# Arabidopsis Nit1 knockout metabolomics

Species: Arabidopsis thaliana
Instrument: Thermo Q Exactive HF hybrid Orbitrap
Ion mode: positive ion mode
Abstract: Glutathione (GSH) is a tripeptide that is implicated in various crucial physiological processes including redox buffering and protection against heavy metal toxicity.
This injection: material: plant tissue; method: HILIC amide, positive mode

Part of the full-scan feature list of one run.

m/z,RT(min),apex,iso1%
117.0574,5.27,5.2e6,9
177.0483,5.27,3.6e6,11
368.2283,5.27,3.4e6,18
558.1914,5.27,3.4e6,34
319.1445,5.27,2.5e6,22
518.3247,5.27,2.5e6,28
381.1120,5.27,1.9e6,20
147.0554,5.27,1.7e6,-
189.0483,5.27,1.6e6,13
99.7785,5.27,1.4e6,-
145.0524,5.27,1.2e6,-
99.7806,5.27,8.9e5,-
162.0373,5.27,8.6e5,-
219.0589,5.27,8.5e5,-
132.0446,5.27,8.3e5,-
351.2018,5.27,8.2e5,20
130.0500,5.28,4.0e6,-
448.1817,5.28,1.9e6,18
404.1951,5.28,8.0e5,14
202.1804,5.29,1.6e6,11
269.1022,5.29,1.3e6,-
383.2181,5.29,1.2e6,-
193.0897,5.29,1.2e6,11
538.1926,5.29,8.3e5,33
113.0711,5.30,8.6e5,-
162.0949,5.30,6.4e6,7
324.1479,5.30,2.7e6,17
175.0789,5.30,8.1e5,8
96.0445,5.31,6.9e6,4
287.1242,5.31,2.8e6,11
350.1273,5.31,9.9e5,14
428.1602,5.31,9.3e5,21
208.0828,5.32,6.3e6,9
132.0479,5.32,5.5e6,-
370.1358,5.32,5.2e6,14
88.0759,5.32,3.5e6,-
190.0720,5.32,9.8e5,-
467.1193,5.32,8.9e5,17
110.0966,5.32,8.3e5,-
394.2078,5.32,8.1e5,27
102.1279,5.32,3.8e6,-
169.2573,5.33,5.8e6,4
346.1502,5.33,2.6e6,17
66.1156,5.33,1.5e6,-
68.1296,5.33,1.4e6,-
513.1211,5.34,3.3e6,21
516.1719,5.34,1.5e6,28
496.0935,5.34,1.0e6,-
84.1261,5.34,8.1e5,-
520.3406,5.35,3.5e6,30
118.0653,5.35,2.5e6,-
308.1246,5.35,9.7e5,16
454.0939,5.35,7.9e5,27
496.3405,5.36,4.6e6,26
88.0758,5.36,3.8e6,-
102.1279,5.36,3.6e6,-
464.2133,5.36,3.0e6,20
170.1402,5.36,2.2e6,8
294.0976,5.36,1.6e6,18
114.0915,5.36,8.6e5,-
88.0507,5.37,1.6e6,-
485.1427,5.37,1.2e6,-
303.1055,5.37,1.8e6,14
518.3248,5.37,1.7e6,-
118.0322,5.37,1.6e6,-
134.0813,5.37,1.6e6,-
319.0794,5.37,1.3e6,10
174.1127,5.37,7.9e5,-
81.0449,5.38,3.8e6,6
232.1198,5.38,1.1e6,-
239.1504,5.38,9.5e5,13
214.0777,5.38,8.4e5,-
232.1295,5.39,1.1e6,12
214.0804,5.39,7.9e5,-
298.1501,5.40,4.4e6,13
807.3455,5.40,1.6e6,-
520.3406,5.40,1.5e6,30
310.1475,5.41,6.4e6,15
144.0657,5.41,3.1e6,5
502.1560,5.41,1.2e6,22
191.0487,5.42,2.4e6,10
363.0690,5.43,3.5e6,19
385.1247,5.43,2.2e6,-
118.0652,5.43,2.2e6,-
531.1286,5.43,2.0e6,26
719.1228,5.43,1.5e6,42
703.1488,5.43,1.3e6,26
358.0929,5.44,2.3e6,-
207.0567,5.44,1.0e6,-
175.0392,5.45,3.7e6,13
440.0781,5.45,1.0e6,-
808.3485,5.45,7.9e5,26
698.1936,5.46,6.4e6,37
499.1056,5.46,4.5e6,18
340.0792,5.46,2.1e6,-
119.0493,5.46,1.9e6,7
482.0792,5.46,1.4e6,20
366.1777,5.46,1.4e6,19
225.0759,5.46,8.8e5,-
92.0370,5.46,8.8e5,-
399.1403,5.46,5.1e6,17
89.5264,5.46,3.8e6,-
147.0442,5.46,2.9e6,11
91.0544,5.46,2.4e6,12
89.5282,5.46,2.3e6,-
234.1240,5.46,2.1e6,15
133.0609,5.46,1.5e6,-
161.0996,5.46,1.1e6,-
270.1551,5.47,6.9e6,11
253.1285,5.47,5.4e6,12
460.1451,5.47,8.8e5,-
126.0664,5.48,1.6e6,-
120.0657,5.48,1.4e6,-
307.1768,5.49,6.5e6,15
287.1241,5.49,4.3e6,14
118.0652,5.49,2.5e6,-
414.1618,5.49,1.4e6,17
174.0552,5.49,1.2e6,-
125.0711,5.49,8.1e5,-
182.0637,5.50,6.4e6,10
344.1167,5.50,3.4e6,18
158.0813,5.52,6.8e6,-
96.0809,5.52,5.8e6,7
146.0635,5.52,5.7e6,5
453.1035,5.52,4.8e6,17
118.0652,5.52,2.4e6,-
436.0768,5.52,2.1e6,14
229.1073,5.52,1.9e6,5
145.0497,5.52,1.7e6,-
298.1500,5.52,1.6e6,-
163.0868,5.52,1.1e6,-
85.0285,5.52,1.0e6,-
154.0863,5.52,9.9e5,-
316.1394,5.52,9.7e5,-
97.0286,5.52,9.1e5,-
434.2024,5.52,8.6e5,-
163.0603,5.52,8.1e5,-
130.0976,5.52,6.7e6,-
70.0653,5.52,3.6e6,-
191.1432,5.52,3.4e6,13
310.1323,5.52,1.6e6,-
457.2071,5.52,1.1e6,36
395.1312,5.52,1.1e6,16
412.1605,5.52,9.3e5,-
406.1710,5.52,8.3e5,-
394.0760,5.52,8.1e5,-
148.0792,5.53,4.3e6,4
647.2717,5.53,3.6e6,39
320.1343,5.53,1.9e6,-
116.1071,5.53,1.1e6,-
544.2758,5.54,1.1e6,-
429.1587,5.54,9.7e5,-
328.1606,5.54,8.9e5,-
159.0514,5.54,1.8e6,-
84.0809,5.54,1.2e6,-
352.1971,5.54,1.2e6,-
87.0751,5.55,2.3e6,-
74.0714,5.55,2.2e6,-
87.8490,5.56,3.4e6,-
534.4155,5.56,1.3e6,-
319.1139,5.56,1.1e6,-
178.0508,5.56,8.9e5,-
428.1554,5.57,5.5e6,-
112.0870,5.57,5.5e6,-
333.1295,5.57,4.6e6,-
127.1231,5.57,4.5e6,-
88.3033,5.57,3.4e6,-
322.1686,5.57,3.1e6,-
307.1227,5.57,1.7e6,-
445.1471,5.57,1.0e6,-
235.1001,5.57,9.5e5,-
301.1585,5.57,2.9e6,-
87.0742,5.57,2.2e6,-
283.2384,5.57,1.2e6,-
275.1969,5.57,1.1e6,-
245.1498,5.58,1.0e6,-
124.0871,5.58,7.9e5,-
102.1279,5.60,2.9e6,-
314.0358,5.60,1.0e6,-
92.0370,5.60,9.2e5,-
131.0947,5.60,2.2e6,-
297.0584,5.61,6.9e6,12
538.1326,5.62,2.2e6,23
312.1292,5.62,2.1e6,-
374.0762,5.62,1.8e6,-
412.0322,5.62,9.9e5,-
69.2900,5.62,9.8e5,-
212.0234,5.62,9.6e5,-
522.1590,5.62,9.1e5,-
396.0585,5.62,9.0e5,-
147.0445,5.62,8.0e5,-
338.1237,5.62,7.9e5,-
229.1073,5.62,1.9e6,15
145.0497,5.62,1.5e6,-
85.0285,5.62,8.4e5,-
303.0844,5.63,6.5e6,12
158.0813,5.63,6.1e6,-
287.1104,5.63,4.9e6,11
118.0863,5.63,1.9e6,4
363.0690,5.63,1.8e6,17
